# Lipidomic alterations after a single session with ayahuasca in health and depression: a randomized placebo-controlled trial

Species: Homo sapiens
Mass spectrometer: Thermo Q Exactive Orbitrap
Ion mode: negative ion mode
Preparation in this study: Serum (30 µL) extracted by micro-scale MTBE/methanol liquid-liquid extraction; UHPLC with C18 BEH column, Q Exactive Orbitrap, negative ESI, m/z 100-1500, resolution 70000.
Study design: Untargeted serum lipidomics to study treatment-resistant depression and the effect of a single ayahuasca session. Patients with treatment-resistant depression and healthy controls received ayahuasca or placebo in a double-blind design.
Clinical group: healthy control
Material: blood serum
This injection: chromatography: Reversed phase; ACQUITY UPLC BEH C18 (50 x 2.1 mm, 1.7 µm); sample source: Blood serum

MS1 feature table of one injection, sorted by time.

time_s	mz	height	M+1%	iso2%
757	501.3065	1.4e5	-	-
757	358.9618	1.8e5	-	-
757	353.2158	1.6e5	-	-
758	373.2232	2.3e5	-	-
758	258.9842	2.0e5	-	-
758	397.3322	1.9e5	-	-
758	361.0120	1.7e5	-	-
759	445.2079	1.9e5	-	-
759	236.1055	1.7e5	-	-
759	297.1111	1.7e5	-	-
759	261.1707	1.7e5	-	-
759	475.1744	1.6e5	-	-
759	391.2339	1.4e5	-	-
760	494.2244	2.7e5	-	-
760	231.1238	2.2e5	-	-
760	283.2282	2.2e5	-	-
760	247.1188	1.9e5	-	-
760	197.9633	1.9e5	-	-
760	395.1659	1.9e5	-	-
760	317.1242	1.7e5	-	-
760	401.2544	1.5e5	-	-
761	687.5720	2.4e5	-	-
761	267.1240	1.6e5	-	-
762	424.1800	2.1e5	-	-
762	438.1982	2.0e5	-	-
762	395.1478	1.6e5	-	-
762	186.0313	1.6e5	-	-
762	379.1979	2.3e5	-	-
762	325.1652	2.0e5	-	-
762	452.2139	1.8e5	-	-
762	341.2063	1.7e5	-	-
762	141.0533	1.7e5	-	-
762	469.1576	1.7e5	-	-
762	277.1295	1.6e5	-	-
763	209.9690	3.9e5	-	-
763	451.2108	3.5e5	-	-
763	203.0299	2.6e5	-	-
763	436.1825	2.2e5	-	-
763	397.1999	2.0e5	-	-
763	523.0209	1.4e5	-	-
764	108.9965	4.1e5	-	-
764	110.9758	2.6e5	-	-
764	478.2293	2.4e5	-	-
764	461.2760	2.3e5	-	-
764	541.3227	2.2e5	-	-
764	325.1060	2.2e5	-	-
764	422.2045	2.0e5	-	-
764	297.1346	2.0e5	-	-
764	389.2905	1.9e5	-	-
764	421.1634	1.9e5	-	-
764	371.2440	1.9e5	-	-
764	379.2508	1.5e5	-	-
765	509.2524	1.8e5	-	-
765	395.1839	2.7e5	-	-
765	264.1606	2.2e5	-	-
765	215.0100	1.8e5	-	-
765	240.1606	1.6e5	-	-
765	328.1683	1.6e5	-	-
766	214.1087	2.0e5	-	-
766	382.3410	1.9e5	-	-
766	381.2049	1.9e5	-	-
766	283.1187	1.8e5	-	-
767	323.1266	2.8e5	-	-
767	206.1551	1.7e5	-	-
767	282.2523	1.6e5	-	-
767	159.9756	1.3e5	-	-
767	351.1580	2.4e5	-	-
767	667.5991	1.9e5	-	-
767	247.1188	1.8e5	-	-
767	475.2911	1.4e5	-	-
767	525.2472	1.4e5	-	-
767	150.0019	1.3e5	-	-
768	497.1675	4.1e5	-	-
768	437.1952	3.0e5	-	-
768	381.1323	2.2e5	-	-
768	287.9945	2.1e5	-	-
768	367.1344	1.8e5	-	-
768	122.0329	1.3e5	-	-
769	355.1529	2.4e5	-	-
769	144.1111	1.8e5	-	-
769	415.1739	1.6e5	-	-
770	260.9464	2.8e5	-	-
770	315.2541	1.8e5	-	-
770	275.1140	1.8e5	-	-
770	359.9392	1.7e5	-	-
770	395.1660	1.7e5	-	-
770	253.0849	2.0e5	-	-
770	323.2211	1.8e5	-	-
770	341.2230	1.5e5	-	-
771	343.0370	1.9e5	-	-
771	432.9513	1.6e5	-	-
771	413.1949	1.3e5	-	-
772	351.1218	3.5e5	-	-
772	325.1422	2.5e5	-	-
772	233.1031	2.3e5	-	-
772	371.2802	1.8e5	-	-
772	347.2077	1.6e5	-	-
772	457.2812	1.6e5	-	-
772	334.9706	1.6e5	-	-
772	467.3741	1.4e5	-	-
772	411.2154	1.4e5	-	-
772	349.1422	3.3e5	-	-
772	257.2398	1.6e5	-	-
772	207.0664	1.4e5	-	-
773	337.1061	1.7e5	-	-
773	391.1980	1.7e5	-	-
773	153.0227	1.6e5	-	-
774	473.2388	1.8e5	-	-
775	279.1006	2.7e5	-	-
775	411.1622	2.0e5	-	-
775	363.1216	1.9e5	-	-
775	211.9532	1.7e5	-	-
775	247.1187	1.6e5	-	-
775	168.0303	1.6e5	-	-
775	341.1372	3.7e5	-	-
775	307.0956	3.7e5	-	-
775	450.1983	2.4e5	-	-
775	425.1951	1.8e5	-	-
775	243.1966	1.7e5	-	-
775	206.1551	1.4e5	-	-
776	335.1268	3.8e5	-	-
776	295.1316	2.3e5	-	-
776	293.1163	2.1e5	-	-
776	531.2819	1.6e5	-	-
776	195.1028	1.5e5	-	-
776	409.1818	1.4e5	-	-
777	410.1630	3.2e5	-	-
777	230.9148	1.7e5	-	-
777	159.9757	1.7e5	-	-
777	264.1609	1.4e5	-	-
777	267.1239	1.4e5	-	-
778	396.1464	3.2e5	-	-
778	381.1686	2.8e5	-	-
778	511.3307	2.7e5	-	-
778	255.0877	2.5e5	-	-
778	146.8668	2.3e5	-	-
778	380.1571	2.1e5	-	-
778	286.9691	1.7e5	-	-
778	469.2209	1.7e5	-	-
778	495.2368	1.7e5	-	-
778	445.2077	1.6e5	-	-
778	498.1706	1.4e5	-	-
778	173.8857	3.8e5	-	-
778	423.1794	3.1e5	-	-
778	392.1566	2.4e5	-	-
778	339.1215	2.2e5	-	-
778	214.1531	2.0e5	-	-
778	155.9112	1.9e5	-	-
778	356.1715	1.8e5	-	-
778	152.9365	1.6e5	-	-
778	391.1528	1.4e5	-	-
779	383.1437	3.4e5	-	-
779	355.2855	2.4e5	-	-
779	323.0905	2.0e5	-	-
779	449.1951	1.6e5	-	-
780	247.1189	1.8e5	-	-
780	329.1523	1.7e5	-	-
780	687.5715	1.5e5	-	-
780	206.9747	2.9e5	-	-
780	293.0801	2.7e5	-	-
780	492.2453	2.0e5	-	-
780	395.1477	1.5e5	-	-
780	204.0265	1.5e5	-	-
781	411.1792	3.2e5	-	-
781	397.1622	2.9e5	-	-
781	339.1580	2.3e5	-	-
781	439.2105	1.9e5	-	-
781	101.0608	1.7e5	-	-
782	323.0212	2.8e5	-	-
782	182.9500	2.3e5	-	-
782	299.1136	2.2e5	-	-
782	183.0663	1.6e5	-	-
782	335.2360	1.5e5	-	-
782	328.1683	1.3e5	-	-
783	222.9521	3.6e5	-	-
783	200.1737	1.8e5	-	-
783	485.3066	3.8e5	-	-
783	484.3127	3.6e5	-	-
783	619.3000	2.3e5	-	-
783	445.2581	2.2e5	-	-
783	264.1606	2.2e5	-	-
783	381.1323	2.2e5	-	-
783	291.1452	1.8e5	-	-
783	180.0668	1.3e5	-	-
783	165.0193	1.3e5	-	-
784	593.2772	2.8e5	-	-
784	353.1735	2.7e5	-	-
784	144.8697	2.6e5	-	-
784	259.0825	2.6e5	-	-
784	150.0019	1.9e5	-	-
784	220.9811	1.9e5	-	-
784	200.9048	1.8e5	-	-
784	367.3581	1.7e5	-	-
784	233.1032	1.7e5	-	-
785	369.1282	3.2e5	-	-
785	523.2550	1.5e5	-	-
785	415.2706	1.4e5	-	-
786	175.0013	2.2e5	-	-
786	319.1401	1.6e5	-	-
786	261.0981	1.4e5	-	-
786	491.2460	2.6e5	-	-
786	509.2523	2.2e5	-	-
786	197.0821	2.0e5	-	-
786	399.2391	1.9e5	-	-
786	255.1604	1.9e5	-	-
786	367.2854	1.8e5	-	-
786	333.1923	1.7e5	-	-
786	536.2714	1.7e5	-	-
787	130.9922	3.0e5	-	-
787	277.9363	2.9e5	-	-
787	509.3552	2.4e5	-	-
787	141.0533	2.2e5	-	-
787	531.2831	2.2e5	-	-
787	144.1111	1.7e5	-	-
787	281.0369	1.4e5	-	-
788	332.9204	4.0e5	-	-
788	116.9286	3.5e5	-	-
788	489.2480	3.0e5	-	-
788	412.9805	2.0e5	-	-
788	201.1498	1.9e5	-	-
788	438.1984	1.4e5	-	-
788	334.9175	2.5e5	-	-
788	494.2245	1.9e5	-	-
789	126.9051	2.2e5	-	-
789	317.1241	2.2e5	-	-
789	206.9945	1.9e5	-	-
789	423.2610	1.6e5	-	-
790	415.1971	2.7e5	-	-
790	365.9561	2.4e5	-	-
790	592.2813	1.9e5	-	-
790	473.2768	1.8e5	-	-
790	420.9406	1.8e5	-	-
790	390.0009	3.9e5	-	-
790	187.0612	3.4e5	-	-
790	282.9756	3.0e5	-	-
790	441.9424	3.0e5	-	-
790	125.0431	2.9e5	-	-
790	257.0521	2.5e5	-	-
790	241.0565	2.3e5	-	-
790	194.9887	2.3e5	-	-
790	416.9205	2.1e5	-	-
790	341.1605	1.9e5	-	-
790	452.2138	1.4e5	-	-
791	615.3236	3.8e5	-	-
791	338.9372	3.3e5	-	-
791	225.9947	3.3e5	-	-
791	159.9756	2.5e5	-	-
791	135.0452	2.2e5	-	-
791	475.2550	2.2e5	-	-
791	433.2083	2.1e5	-	-
791	131.0714	2.1e5	-	-
791	937.8969	2.0e5	-	-
791	145.0870	2.0e5	-	-
791	199.1340	1.9e5	-	-
792	539.3453	4.1e5	-	-
792	431.0300	2.9e5	-	-
792	547.9900	2.7e5	-	-
792	429.2130	2.2e5	-	-
792	207.0663	1.9e5	-	-
793	522.9684	2.4e5	-	-
793	140.9733	2.0e5	-	-
793	354.0138	3.6e5	-	-
793	444.9849	3.4e5	-	-
793	742.5391	3.2e5	-	-
793	216.9189	2.6e5	-	-
793	443.0457	1.8e5	-	-
794	468.3087	3.6e5	-	-
794	307.9980	2.8e5	-	-
794	250.9815	2.6e5	-	-
794	100.9337	2.5e5	-	-
794	361.2235	2.5e5	-	-
794	375.2028	2.4e5	-	-
794	517.3016	1.9e5	-	-
794	233.1030	1.7e5	-	-
794	341.1090	1.7e5	-	-
795	414.9233	3.3e5	-	-
795	602.9740	3.1e5	-	-
795	461.2397	3.1e5	-	-
795	364.9788	2.8e5	-	-
795	286.0032	2.6e5	-	-
795	551.3441	2.2e5	-	-
795	385.1872	2.1e5	-	-
795	101.0608	1.9e5	-	-
795	125.0972	1.7e5	-	-
795	227.0353	1.6e5	-	-
795	239.0537	4.1e5	-	-
795	551.0330	3.1e5	-	-
795	242.0282	1.9e5	-	-
796	198.9757	4.1e5	-	-
796	169.0507	3.5e5	-	-
796	455.0139	2.7e5	-	-
796	418.9691	2.4e5	-	-
796	199.0612	2.2e5	-	-
797	209.0672	3.5e5	-	-
797	217.0884	3.4e5	-	-
797	274.9717	3.2e5	-	-
797	656.9651	2.5e5	-	-
797	412.9507	2.4e5	-	-
797	358.9460	2.3e5	-	-
797	125.0608	2.1e5	-	-
797	425.0535	1.9e5	-	-
797	250.9174	1.7e5	-	-
797	517.9291	1.4e5	-	-
798	169.9288	3.4e5	-	-
798	900.5941	2.9e5	-	-
798	547.3119	2.8e5	-	-
798	203.0093	2.7e5	-	-
798	127.0401	2.6e5	-	-
798	141.0244	2.5e5	-	-
798	225.0380	2.2e5	-	-
798	251.0538	2.1e5	-	-
798	385.0429	2.1e5	-	-
798	314.9281	2.0e5	-	-
798	506.9551	2.0e5	-	-
798	429.2492	2.0e5	-	-
798	150.0559	1.8e5	-	-
798	424.9524	3.8e5	-	-
798	193.9620	3.6e5	-	-
798	224.0234	3.4e5	-	-
798	363.2025	1.9e5	-	-
799	209.0044	3.7e5	-	-
799	205.9620	2.5e5	-	-
799	479.3230	2.4e5	-	-
799	396.9307	2.3e5	-	-
799	449.0978	2.2e5	-	-
799	376.9537	2.2e5	-	-
799	523.3308	1.8e5	-	-
800	309.0319	3.9e5	-	-
800	342.9490	3.8e5	-	-
800	216.9887	3.7e5	-	-
800	318.9953	3.6e5	-	-
800	287.0447	3.4e5	-	-
800	319.0341	3.3e5	-	-
800	613.0027	2.7e5	-	-
800	709.0217	2.4e5	-	-
800	433.0190	2.0e5	-	-
800	276.9431	1.7e5	-	-
801	178.9430	4.1e5	-	-
801	373.0105	4.1e5	-	-
801	213.0769	3.3e5	-	-
801	385.0022	3.3e5	-	-
801	519.0314	2.8e5	-	-
801	122.0611	2.5e5	-	-
801	454.9415	2.4e5	-	-
801	560.9886	2.2e5	-	-
801	199.1339	2.2e5	-	-
801	785.0078	2.2e5	-	-
801	327.2543	2.0e5	-	-
801	330.8925	1.8e5	-	-
801	203.0927	1.8e5	-	-
801	389.2909	1.7e5	-	-
801	367.0289	3.9e5	-	-
801	208.9348	3.9e5	-	-
801	452.2946	3.8e5	-	-
801	623.9756	2.5e5	-	-
801	149.0095	2.2e5	-	-
801	260.9815	2.0e5	-	-
801	359.0841	2.0e5	-	-
802	516.9353	4.1e5	-	-
802	129.9758	2.9e5	-	-
802	361.9798	2.1e5	-	-
802	475.2547	1.8e5	-	-
802	448.0377	1.7e5	-	-
802	270.9752	1.7e5	-	-
803	216.9887	4.1e5	-	-
803	510.9178	2.8e5	-	-
803	183.0330	2.6e5	-	-
803	260.9462	1.7e5	-	-
803	500.9386	1.7e5	-	-
803	258.9843	3.5e5	-	-
803	389.0767	3.3e5	-	-
803	196.9516	2.3e5	-	-
803	285.0656	2.1e5	-	-
803	412.8957	2.0e5	-	-
803	489.2481	1.8e5	-	-
803	467.2869	1.6e5	-	-
803	464.9700	1.3e5	-	-
804	434.9483	4.1e5	-	-
804	682.9722	3.8e5	-	-
804	672.9361	3.6e5	-	-
804	402.9968	2.6e5	-	-
804	636.9749	2.6e5	-	-
804	492.9606	2.4e5	-	-
804	401.9997	2.4e5	-	-
804	256.9460	2.1e5	-	-
804	836.9381	1.7e5	-	-
805	558.9878	3.6e5	-	-
805	351.0162	3.4e5	-	-
805	732.9438	2.7e5	-	-
805	509.0050	2.6e5	-	-
805	462.9692	2.5e5	-	-
805	173.9575	2.3e5	-	-
805	336.9518	2.2e5	-	-
805	298.9884	2.1e5	-	-
805	634.9726	1.7e5	-	-
805	192.9950	1.4e5	-	-
806	650.9513	3.7e5	-	-
806	498.9663	2.9e5	-	-
806	580.9694	2.9e5	-	-
806	617.9592	2.3e5	-	-
